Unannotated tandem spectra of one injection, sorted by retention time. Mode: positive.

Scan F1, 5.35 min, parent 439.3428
227.2015 100
195.1407 86
213.1453 80
131.0901 41
251.2053 26
191.1739 25
437.2590 20
437.2910 20
177.1366 20
277.2207 20
209.1826 19
178.1379 19
193.7782 18
262.2217 16
351.1734 16
109.1033 16
141.0611 16
210.1825 16
135.1161 15
137.1230 15
135.1001 14
93.0723 14

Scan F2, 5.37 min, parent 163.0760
163.0751 100
105.0320 46

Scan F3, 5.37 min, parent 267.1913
267.1952 100
249.1819 39
193.1211 36
143.1086 33
245.0480 31
161.1342 27
142.1258 27
157.0163 26
131.0655 25
251.1941 25
126.8363 25
151.0860 23
163.0719 23
225.2152 22
167.0685 21
232.2191 21
249.2159 20
109.1004 19
175.0792 18
265.1347 18
207.1685 16
233.1770 15

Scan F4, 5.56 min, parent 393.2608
393.2611 100
179.1464 12
233.0704 11
375.2415 7
223.1334 4
391.3088 4
120.0717 4
391.2423 4
250.1539 4
219.1450 4
297.1756 4
117.0488 4
177.0227 4
197.1291 3
104.1003 3
211.1631 3
207.0933 3
149.0279 3
180.1431 3
195.0982 3
277.2157 3
247.1315 3

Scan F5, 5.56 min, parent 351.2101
233.0788 100
351.2145 53
261.2237 45
349.2024 37
213.1497 21
349.2383 19
177.1624 16
233.2112 12
156.1177 12
253.1444 12
163.1475 11
149.0606 11
127.1103 10
107.0895 9
195.0942 9
221.1088 9
333.2328 9
233.0372 9
177.1213 8
243.2063 8
335.2414 8
105.0704 8

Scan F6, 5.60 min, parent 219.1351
219.1319 100
105.0349 50
197.0057 30
123.0495 18
195.0562 16
215.0094 14
96.0878 14
105.0073 13
215.0255 13
160.9886 11
198.0078 10

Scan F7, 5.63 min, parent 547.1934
337.1027 100
233.0787 19
338.1107 16
337.2323 7
545.3572 5
261.1039 5
234.0849 5
545.3111 4
545.1886 4
339.1120 3
337.1982 2
545.1054 2
425.1902 2
334.2131 2

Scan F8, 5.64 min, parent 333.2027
333.2011 100
149.0595 60
150.0646 8
297.2387 4
105.0359 4
121.1060 4
279.2240 3
267.0755 3
153.1278 2
279.2538 2
289.2134 2
217.1292 2
99.0324 2
105.0097 2
316.0876 2
173.1180 2
197.0482 2
279.1994 2
227.1821 2
313.2586 2
106.0267 2
219.1328 2

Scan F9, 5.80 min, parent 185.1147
185.1147 100
167.1455 15
93.0667 14
139.1159 12
149.1360 11
150.1387 9
97.0626 9

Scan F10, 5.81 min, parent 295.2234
295.2230 100
277.2156 49
275.2034 17
293.2023 15
161.1307 10
154.1233 9
163.1072 9
293.1711 8
277.2511 8
189.1155 7
131.0884 7
276.1996 7
255.2180 7
149.0980 7
209.1613 6
278.2150 6
247.1887 6
125.0960 5
99.0833 5
293.1455 5
279.2109 5
123.0836 5

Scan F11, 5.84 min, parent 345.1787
345.1756 100
163.0760 61
164.0723 31
105.0322 26
163.0475 24
113.1039 9
291.1270 9
181.1512 8
289.1180 8
111.1130 8
343.1606 8
193.1615 7
177.1388 7
164.0447 7
171.1097 7
327.1986 6
265.1853 6
280.0107 6
265.1427 6
295.1655 5
111.0768 5
289.0813 5

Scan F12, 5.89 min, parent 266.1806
266.1797 100
249.2205 58
249.1447 23
183.0768 21
261.9020 21
210.1485 20
205.1971 17
155.0399 16
231.1809 15
115.0784 14
149.1234 14
183.1388 14
107.0800 13
111.0731 13
153.1030 13
189.1735 12
249.7921 12
175.1445 11
247.0852 11
197.0130 11
127.1014 7
263.1351 6

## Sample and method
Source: Homo sapiens
Acquired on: maXis
Study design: Skin swabs from human donor bodies decomposing outdoors at three facilities across seasons were profiled by untargeted LC-MS/MS. The study links metabolite changes during decomposition with microbial communities and aims to support postmortem interval prediction.
Method: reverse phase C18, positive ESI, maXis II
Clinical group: deceased
Material: skin swab
Treatment: decomposition of donor body outdoors
Extract: 80% methanol
Title: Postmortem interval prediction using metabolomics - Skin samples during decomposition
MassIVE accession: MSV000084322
